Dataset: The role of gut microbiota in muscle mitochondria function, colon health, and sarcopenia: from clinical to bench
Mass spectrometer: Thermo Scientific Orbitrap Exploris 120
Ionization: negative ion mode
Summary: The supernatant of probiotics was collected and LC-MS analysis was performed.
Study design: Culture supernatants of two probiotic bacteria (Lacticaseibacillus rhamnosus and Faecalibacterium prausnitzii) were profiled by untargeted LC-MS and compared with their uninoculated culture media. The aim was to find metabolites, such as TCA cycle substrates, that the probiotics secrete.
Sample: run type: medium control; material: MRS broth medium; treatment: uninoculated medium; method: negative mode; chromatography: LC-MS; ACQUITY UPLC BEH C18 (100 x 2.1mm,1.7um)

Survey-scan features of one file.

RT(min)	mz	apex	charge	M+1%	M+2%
0.78	733.4	4.0e6	1	32	10
0.79	121.0	6.1e6	-	-	-
0.79	182.1	4.0e6	-	-	-
0.80	212.1	6.3e6	-	-	-
0.80	171.1	1.9e6	-	-	-
0.81	233.1	2.9e7	-	-	-
0.81	101.1	1.5e7	1	6	-
0.81	272.1	1.3e7	1	16	-
0.81	131.1	1.3e7	1	6	4
0.81	234.1	8.2e6	-	-	-
0.81	216.1	4.7e6	-	-	-
0.81	191.0	3.6e6	-	-	-
0.81	215.1	3.1e6	-	-	-
0.81	238.1	2.8e6	1	20	-
0.81	214.1	2.0e6	-	-	-
0.82	75.0	2.4e6	-	-	-
0.82	143.0	2.2e6	-	-	-
0.84	241.1	8.9e6	-	-	-
0.84	777.4	3.7e6	1	39	10
0.84	271.1	2.1e6	-	-	-
0.86	113.0	1.3e7	-	-	-
0.87	299.1	5.7e6	1	15	-
0.87	201.0	1.9e6	-	-	-
0.90	91.1	6.1e6	1	9	-
0.90	135.0	3.3e6	-	-	-
0.90	313.1	2.7e6	1	14	-
0.91	274.1	8.4e6	1	15	-
0.91	169.1	3.8e6	1	9	-
0.91	250.1	1.8e6	1	18	-
0.92	210.1	2.2e7	1	10	-
0.92	243.1	6.1e6	-	-	-
0.92	242.2	4.9e6	-	-	-
0.92	821.4	2.0e6	1	40	-
0.93	95.0	7.2e7	1	1	5
0.93	242.0	2.9e6	-	-	-
0.95	87.0	2.7e7	1	4	-
0.95	226.1	3.0e6	-	-	-
0.97	219.1	4.1e6	-	-	-
0.97	168.1	3.5e6	-	-	-
0.99	202.1	3.1e6	-	-	-
